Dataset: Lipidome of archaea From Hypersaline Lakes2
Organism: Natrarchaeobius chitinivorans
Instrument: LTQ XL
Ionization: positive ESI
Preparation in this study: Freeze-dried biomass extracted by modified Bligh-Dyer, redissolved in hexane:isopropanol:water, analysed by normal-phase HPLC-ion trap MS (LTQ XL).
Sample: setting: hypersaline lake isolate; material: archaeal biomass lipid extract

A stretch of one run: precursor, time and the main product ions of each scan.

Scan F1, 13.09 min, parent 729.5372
s (above 50% of base peak): 653.519 / 671.536 / 711.617
m (10-50%): 617.555 / 635.516 / 672.604 / 675.543 / 693.643 / 710.961 / 712.574

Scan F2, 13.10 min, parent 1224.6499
s (above 50% of base peak): 326.933 / 412.928 / 499.026 / 584.970 / 671.029 / 756.990
m (10-50%): 517.145 / 603.195 / 843.226 / 929.076

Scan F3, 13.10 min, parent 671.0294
s (above 50% of base peak): 499.159 / 585.108
m (10-50%): 326.986 / 412.821 / 431.149 / 498.478 / 584.485
w (below 10%): 240.975 / 345.352 / 411.889

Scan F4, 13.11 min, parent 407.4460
s (above 50% of base peak): 360.394
m (10-50%): 361.366
w (below 10%): 362.431 / 389.400

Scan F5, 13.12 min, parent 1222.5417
s (above 50% of base peak): 326.891 / 412.910 / 498.993 / 585.133 / 670.936 / 756.900 / 842.845
m (10-50%): 431.230 / 517.178 / 603.137

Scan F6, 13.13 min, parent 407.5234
s (above 50% of base peak): 360.422
m (10-50%): 361.365
w (below 10%): 362.438

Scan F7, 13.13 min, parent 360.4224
s (above 50% of base peak): 342.128 / 344.160
m (10-50%): 243.301 / 343.430

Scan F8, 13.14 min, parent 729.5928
s (above 50% of base peak): 671.463 / 711.469
m (10-50%): 617.496 / 635.569 / 653.487 / 672.565 / 675.548 / 693.492 / 712.490
w (below 10%): 595.440

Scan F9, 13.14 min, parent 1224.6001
s (above 50% of base peak): 327.011 / 412.951 / 498.993 / 584.978 / 670.903 / 757.004 / 842.937
m (10-50%): 431.191 / 603.165 / 689.142

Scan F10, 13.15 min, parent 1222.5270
s (above 50% of base peak): 326.851 / 498.933 / 585.029 / 670.977 / 757.015
m (10-50%): 413.024 / 431.172 / 517.230 / 603.154 / 843.058

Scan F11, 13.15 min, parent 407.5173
s (above 50% of base peak): 360.359
m (10-50%): 361.421

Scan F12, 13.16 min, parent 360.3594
s (above 50% of base peak): 121.160 / 315.187 / 341.321
m (10-50%): 151.200 / 343.402

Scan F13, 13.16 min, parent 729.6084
s (above 50% of base peak): 671.440 / 711.440
m (10-50%): 617.468 / 635.559 / 653.512 / 672.550 / 675.642 / 693.498 / 694.495 / 712.637

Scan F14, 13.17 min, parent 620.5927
s (above 50% of base peak): 155.081 / 535.268 / 603.273
m (10-50%): 241.020 / 326.925 / 345.180 / 431.310 / 517.203 / 568.953 / 601.477

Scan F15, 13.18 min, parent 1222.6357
s (above 50% of base peak): 326.862 / 412.896 / 499.056 / 584.915 / 671.065 / 756.994 / 843.039
m (10-50%): 431.182 / 517.191 / 689.211

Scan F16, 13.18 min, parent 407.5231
s (above 50% of base peak): 360.385
m (10-50%): 361.396
w (below 10%): 389.388

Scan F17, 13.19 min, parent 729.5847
s (above 50% of base peak): 653.562 / 671.527 / 693.579 / 711.554
m (10-50%): 617.492 / 635.559 / 675.577 / 694.737 / 710.931 / 712.508

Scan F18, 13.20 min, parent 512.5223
s (above 50% of base peak): 327.301
m (10-50%): 328.288 / 495.308
w (below 10%): 133.087 / 177.220 / 221.206 / 493.420 / 496.324

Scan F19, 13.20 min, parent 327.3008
s (above 50% of base peak): 133.059
m (10-50%): 177.166 / 221.215 / 239.184 / 309.324
w (below 10%): 134.109 / 178.197 / 222.187 / 265.188 / 310.340

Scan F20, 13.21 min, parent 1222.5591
s (above 50% of base peak): 326.875 / 412.930 / 499.056 / 584.960 / 670.992 / 757.046
m (10-50%): 431.263 / 517.144 / 689.251 / 843.336

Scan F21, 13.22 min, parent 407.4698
s (above 50% of base peak): 388.434 / 391.310 / 405.325
m (10-50%): 277.335 / 291.316 / 349.240 / 367.711 / 371.256 / 387.387 / 389.251

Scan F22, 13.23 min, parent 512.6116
s (above 50% of base peak): 327.249
m (10-50%): 328.195 / 495.291 / 496.331
w (below 10%): 177.119 / 493.406

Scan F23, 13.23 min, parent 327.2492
s (above 50% of base peak): 133.133
m (10-50%): 89.069 / 177.168 / 221.210 / 239.127 / 309.243
w (below 10%): 134.152 / 178.215 / 222.212 / 265.225

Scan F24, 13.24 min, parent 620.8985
s (above 50% of base peak): 155.086 / 535.218 / 603.473
m (10-50%): 241.103 / 345.196 / 363.144 / 431.280 / 517.271 / 601.573 / 602.759

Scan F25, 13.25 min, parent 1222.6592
s (above 50% of base peak): 326.967 / 412.907 / 498.905 / 584.879 / 671.124 / 757.109
m (10-50%): 431.266 / 603.238 / 842.992 / 929.026

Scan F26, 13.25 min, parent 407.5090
s (above 50% of base peak): 360.314
m (10-50%): 361.349
w (below 10%): 362.370 / 405.441

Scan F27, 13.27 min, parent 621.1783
s (above 50% of base peak): 535.205 / 603.160
m (10-50%): 345.196 / 363.100 / 431.179 / 449.258 / 517.222 / 536.264
w (below 10%): 277.201 / 604.299

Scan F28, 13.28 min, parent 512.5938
s (above 50% of base peak): 327.254
m (10-50%): 328.184 / 495.242 / 496.284
w (below 10%): 133.162 / 177.216 / 221.169 / 493.437

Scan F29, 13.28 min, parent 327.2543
s (above 50% of base peak): 133.031
m (10-50%): 89.071 / 221.097 / 239.252 / 283.356 / 309.294
w (below 10%): 134.064 / 222.238 / 265.266 / 310.266

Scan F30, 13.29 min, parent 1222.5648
s (above 50% of base peak): 499.016 / 585.044 / 670.956
m (10-50%): 326.933 / 412.985 / 431.220 / 517.187 / 603.142 / 757.126 / 843.112

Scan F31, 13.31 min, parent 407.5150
s (above 50% of base peak): 360.402
m (10-50%): 361.384
w (below 10%): 362.409 / 389.388

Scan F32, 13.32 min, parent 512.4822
s (above 50% of base peak): 327.286
m (10-50%): 328.259 / 495.332 / 496.340
w (below 10%): 133.140 / 177.185 / 221.118 / 492.670 / 493.537 / 494.684

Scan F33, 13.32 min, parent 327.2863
s (above 50% of base peak): 133.068
m (10-50%): 177.170 / 221.205 / 239.231 / 283.318 / 309.378
w (below 10%): 134.124 / 178.155 / 222.192 / 265.316

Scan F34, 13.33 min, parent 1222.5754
s (above 50% of base peak): 326.983 / 412.828 / 499.025 / 585.031 / 671.070 / 756.887 / 843.070
m (10-50%): 517.310 / 603.190 / 689.192

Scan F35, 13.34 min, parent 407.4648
s (above 50% of base peak): 360.413
m (10-50%): 361.411
w (below 10%): 362.361

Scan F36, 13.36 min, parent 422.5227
s (above 50% of base peak): 133.157 / 283.197 / 403.451
m (10-50%): 177.091 / 229.156 / 273.215 / 385.427 / 404.348 / 405.396 / 420.444

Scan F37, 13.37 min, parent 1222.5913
s (above 50% of base peak): 326.899 / 498.856 / 585.081 / 671.155 / 756.939 / 842.894
m (10-50%): 412.831 / 431.351 / 517.231 / 603.284

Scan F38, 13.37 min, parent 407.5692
s (above 50% of base peak): 360.408
m (10-50%): 361.388
w (below 10%): 362.376 / 391.466

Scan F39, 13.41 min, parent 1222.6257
s (above 50% of base peak): 327.050 / 413.020 / 499.011 / 584.894 / 670.996 / 757.084
m (10-50%): 431.183 / 603.203 / 843.211 / 929.124

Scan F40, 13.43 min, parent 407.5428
s (above 50% of base peak): 360.391
m (10-50%): 361.374
w (below 10%): 362.337 / 389.330 / 405.704

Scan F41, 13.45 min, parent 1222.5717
s (above 50% of base peak): 326.822 / 412.862 / 498.979 / 584.873 / 671.009 / 756.634 / 757.385
m (10-50%): 517.092 / 603.259 / 843.128

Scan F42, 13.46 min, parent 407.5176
s (above 50% of base peak): 360.409
m (10-50%): 361.442
w (below 10%): 389.391

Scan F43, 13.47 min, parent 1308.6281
s (above 50% of base peak): 327.033 / 412.904 / 499.034 / 584.968 / 670.935 / 757.133 / 842.929 / 928.867
m (10-50%): 603.218 / 689.213

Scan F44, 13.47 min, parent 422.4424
s (above 50% of base peak): 239.190 / 403.443 / 405.346
m (10-50%): 177.180 / 229.283 / 315.293 / 367.387 / 402.423 / 404.400 / 420.283

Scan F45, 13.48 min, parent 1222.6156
s (above 50% of base peak): 326.993 / 412.997 / 499.043 / 584.946 / 670.967 / 689.299 / 757.143 / 843.061
m (10-50%): 431.102 / 517.277

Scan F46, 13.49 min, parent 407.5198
s (above 50% of base peak): 360.428
m (10-50%): 361.415
w (below 10%): 362.371 / 389.299

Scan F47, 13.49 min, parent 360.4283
s (above 50% of base peak): 276.302
m (10-50%): 185.108

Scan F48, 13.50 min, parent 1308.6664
s (above 50% of base peak): 498.926 / 584.962 / 671.009 / 757.214
m (10-50%): 327.043 / 412.750 / 431.191 / 603.294 / 842.937 / 928.971

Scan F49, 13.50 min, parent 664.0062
s (above 50% of base peak): 607.545
m (10-50%): 155.126 / 551.434 / 608.601
w (below 10%): 240.928 / 327.065 / 552.499 / 611.896 / 645.459 / 646.485

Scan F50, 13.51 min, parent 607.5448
s (above 50% of base peak): 551.481
m (10-50%): 495.374 / 552.444
w (below 10%): 496.443

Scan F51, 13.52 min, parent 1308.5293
s (above 50% of base peak): 327.082 / 498.890 / 584.954 / 670.886 / 756.996 / 843.094
m (10-50%): 413.099 / 431.118 / 603.189 / 928.958

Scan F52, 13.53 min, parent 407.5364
s (above 50% of base peak): 360.414
m (10-50%): 361.412

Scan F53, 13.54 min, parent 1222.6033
s (above 50% of base peak): 326.890 / 412.726 / 498.909 / 585.007 / 670.998 / 757.007 / 842.988
m (10-50%): 517.157 / 603.206 / 689.229

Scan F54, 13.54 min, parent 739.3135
s (above 50% of base peak): 384.261 / 721.637
m (10-50%): 356.346 / 579.512 / 663.602 / 681.662 / 703.655 / 720.628 / 722.601 / 736.778

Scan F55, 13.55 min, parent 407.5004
s (above 50% of base peak): 360.373
m (10-50%): 361.398
w (below 10%): 389.335

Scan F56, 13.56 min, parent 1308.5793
s (above 50% of base peak): 327.008 / 498.980 / 584.935 / 670.986 / 757.065 / 842.980
m (10-50%): 413.035 / 603.162 / 689.288 / 928.995

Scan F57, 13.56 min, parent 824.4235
s (above 50% of base peak): 807.258
m (10-50%): 721.282 / 789.286 / 808.298
w (below 10%): 463.114 / 531.248 / 551.620 / 617.172 / 703.276 / 722.390

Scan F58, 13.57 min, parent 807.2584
s (above 50% of base peak): 721.339 / 789.250
m (10-50%): 431.114 / 445.081 / 517.321 / 531.207 / 617.273 / 703.308 / 722.300 / 790.321

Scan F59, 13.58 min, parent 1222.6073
s (above 50% of base peak): 326.853 / 499.041 / 584.944 / 670.945 / 756.917
m (10-50%): 413.041 / 517.132 / 603.115 / 843.091 / 929.281

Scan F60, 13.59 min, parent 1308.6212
s (above 50% of base peak): 498.974 / 584.907 / 670.968 / 756.939 / 929.079
m (10-50%): 326.961 / 412.934 / 517.217 / 603.186 / 842.944

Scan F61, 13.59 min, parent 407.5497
s (above 50% of base peak): 361.437
m (10-50%): 362.438
w (below 10%): 239.253 / 345.289 / 371.375 / 388.314 / 389.410 / 390.408 / 391.374 / 405.376

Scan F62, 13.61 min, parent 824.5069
s (above 50% of base peak): 807.197
m (10-50%): 703.297 / 721.197 / 789.278 / 808.205
w (below 10%): 449.270 / 531.213 / 549.305 / 617.243 / 790.426

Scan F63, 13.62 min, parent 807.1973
s (above 50% of base peak): 703.211 / 721.239 / 789.152
m (10-50%): 431.112 / 445.186 / 449.292 / 463.385 / 531.232 / 549.324 / 617.251

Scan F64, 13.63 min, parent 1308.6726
s (above 50% of base peak): 326.974 / 498.785 / 585.018 / 670.950 / 757.232 / 843.033
m (10-50%): 412.940 / 584.343 / 603.374 / 928.976

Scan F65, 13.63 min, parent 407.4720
s (above 50% of base peak): 360.392
m (10-50%): 361.408

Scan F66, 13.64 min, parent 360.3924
s (above 50% of base peak): 345.144
m (10-50%): 163.481

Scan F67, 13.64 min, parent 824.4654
s (above 50% of base peak): 807.195
m (10-50%): 703.266 / 721.315 / 789.324 / 808.302
w (below 10%): 463.276 / 531.195 / 549.296 / 617.247 / 722.351

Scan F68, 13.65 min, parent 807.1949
s (above 50% of base peak): 721.244 / 789.145
m (10-50%): 445.280 / 449.281 / 463.203 / 531.316 / 549.227 / 603.245 / 617.321 / 703.204

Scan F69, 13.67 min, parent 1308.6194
s (above 50% of base peak): 326.870 / 499.002 / 585.048 / 670.988 / 757.128 / 842.974
m (10-50%): 412.947 / 517.151 / 756.497 / 929.098

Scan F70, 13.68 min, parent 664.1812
s (above 50% of base peak): 607.494
m (10-50%): 155.146 / 240.856 / 551.418 / 608.518 / 611.842
w (below 10%): 327.061 / 552.440 / 645.690 / 646.523

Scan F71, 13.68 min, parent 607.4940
s (above 50% of base peak): 551.356
m (10-50%): 495.359 / 552.427
w (below 10%): 496.420

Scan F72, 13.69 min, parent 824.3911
s (above 50% of base peak): 807.214
m (10-50%): 531.187 / 617.245 / 703.279 / 721.142 / 789.206 / 808.257
w (below 10%): 445.239 / 463.291 / 549.314

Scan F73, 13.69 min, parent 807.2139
s (above 50% of base peak): 721.336 / 789.177
m (10-50%): 345.266 / 431.257 / 445.262 / 517.147 / 531.280 / 549.259 / 617.206 / 703.288

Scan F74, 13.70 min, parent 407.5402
s (above 50% of base peak): 360.417
m (10-50%): 361.412
w (below 10%): 362.364 / 389.413

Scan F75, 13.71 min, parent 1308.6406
s (above 50% of base peak): 498.982 / 584.979 / 671.008 / 756.972 / 843.170
m (10-50%): 327.065 / 412.958 / 517.097 / 603.175 / 928.990

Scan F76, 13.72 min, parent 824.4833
s (above 50% of base peak): 807.281
m (10-50%): 531.161 / 721.272 / 789.250 / 808.302
w (below 10%): 445.241 / 463.273 / 617.151 / 703.230 / 722.354

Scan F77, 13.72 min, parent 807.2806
s (above 50% of base peak): 721.170 / 789.237
m (10-50%): 445.101 / 449.260 / 463.136 / 517.190 / 531.215 / 549.331 / 617.290 / 703.265

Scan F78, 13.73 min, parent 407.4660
s (above 50% of base peak): 361.432
m (10-50%): 362.428
w (below 10%): 233.230 / 239.059 / 291.252 / 349.265 / 371.318 / 389.406 / 391.438 / 405.330

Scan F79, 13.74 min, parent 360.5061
s (above 50% of base peak): 248.351
m (10-50%): 301.015 / 318.358

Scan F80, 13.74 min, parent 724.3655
s (above 50% of base peak): 707.213
m (10-50%): 368.456 / 621.283 / 689.221 / 708.319
w (below 10%): 363.160 / 431.174 / 449.175 / 517.294 / 603.118

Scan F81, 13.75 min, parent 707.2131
s (above 50% of base peak): 621.216 / 689.250
m (10-50%): 345.280 / 363.197 / 431.239 / 449.337 / 517.276 / 603.257 / 622.306
w (below 10%): 690.358

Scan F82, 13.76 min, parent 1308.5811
s (above 50% of base peak): 326.888 / 412.859 / 498.960 / 585.068 / 671.052 / 756.876 / 842.920
m (10-50%): 603.194 / 689.191 / 928.890

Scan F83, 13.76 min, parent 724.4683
s (above 50% of base peak): 707.186
m (10-50%): 621.245 / 708.276
w (below 10%): 363.132 / 431.195 / 449.147 / 517.177 / 603.172 / 622.379 / 689.382

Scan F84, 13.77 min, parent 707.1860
s (above 50% of base peak): 431.301 / 621.264 / 689.232
m (10-50%): 345.190 / 363.192 / 449.114 / 517.272 / 535.212 / 603.232
w (below 10%): 259.169

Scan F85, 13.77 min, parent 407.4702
s (above 50% of base peak): 361.446
m (10-50%): 362.446
w (below 10%): 233.182 / 371.222 / 387.325 / 388.319 / 389.296 / 390.109 / 391.309

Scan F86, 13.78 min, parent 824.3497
s (above 50% of base peak): 807.229
m (10-50%): 531.244 / 703.209 / 721.311 / 789.314 / 808.390
w (below 10%): 445.248 / 463.208 / 549.253 / 617.224

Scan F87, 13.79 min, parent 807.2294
s (above 50% of base peak): 531.265 / 721.352 / 789.152
m (10-50%): 431.294 / 445.254 / 449.239 / 517.282 / 549.171 / 617.189 / 703.185

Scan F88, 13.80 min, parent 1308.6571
s (above 50% of base peak): 326.953 / 412.990 / 498.959 / 584.877 / 671.033 / 756.976 / 843.070
m (10-50%): 603.182 / 689.277 / 929.056

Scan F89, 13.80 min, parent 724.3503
s (above 50% of base peak): 707.265
m (10-50%): 621.304 / 689.307 / 708.304
w (below 10%): 363.150 / 431.246 / 449.234 / 517.286 / 603.292 / 706.663

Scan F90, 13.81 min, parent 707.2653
s (above 50% of base peak): 621.172 / 689.211
m (10-50%): 345.153 / 363.149 / 431.178 / 449.324 / 517.234 / 603.249 / 622.286 / 690.317

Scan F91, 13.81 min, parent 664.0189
s (above 50% of base peak): 155.034 / 607.446
m (10-50%): 241.075 / 327.001 / 551.437 / 552.425 / 559.681 / 608.469 / 612.047
w (below 10%): 645.788

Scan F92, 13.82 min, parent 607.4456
s (above 50% of base peak): 551.424
m (10-50%): 495.451 / 552.418
w (below 10%): 496.428

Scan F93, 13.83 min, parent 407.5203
s (above 50% of base peak): 360.351
m (10-50%): 361.404
w (below 10%): 362.368

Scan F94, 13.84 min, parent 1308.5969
s (above 50% of base peak): 326.972 / 412.995 / 498.981 / 585.017 / 670.945 / 756.944 / 843.018
m (10-50%): 517.223 / 603.222 / 929.030

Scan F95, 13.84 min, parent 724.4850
s (above 50% of base peak): 707.196
m (10-50%): 621.150 / 708.197
w (below 10%): 363.136 / 431.163 / 449.263 / 517.273 / 603.319 / 622.316 / 689.265

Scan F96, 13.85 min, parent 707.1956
s (above 50% of base peak): 621.184 / 689.273
m (10-50%): 345.146 / 363.154 / 431.177 / 449.218 / 517.248 / 603.285 / 622.198
w (below 10%): 535.177

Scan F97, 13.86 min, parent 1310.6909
s (above 50% of base peak): 326.875 / 412.754 / 498.950 / 585.195 / 671.018 / 757.103 / 843.113
m (10-50%): 517.192 / 584.495 / 929.143

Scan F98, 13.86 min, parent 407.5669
s (above 50% of base peak): 360.384
m (10-50%): 361.366
w (below 10%): 362.385

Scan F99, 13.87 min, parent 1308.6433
s (above 50% of base peak): 326.909 / 498.916 / 585.061 / 670.969 / 757.014
m (10-50%): 413.194 / 431.174 / 842.594 / 843.265 / 928.994

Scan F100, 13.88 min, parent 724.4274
s (above 50% of base peak): 707.222
m (10-50%): 621.286 / 708.241
w (below 10%): 363.153 / 431.285 / 449.185 / 517.258 / 603.153 / 622.317 / 689.213
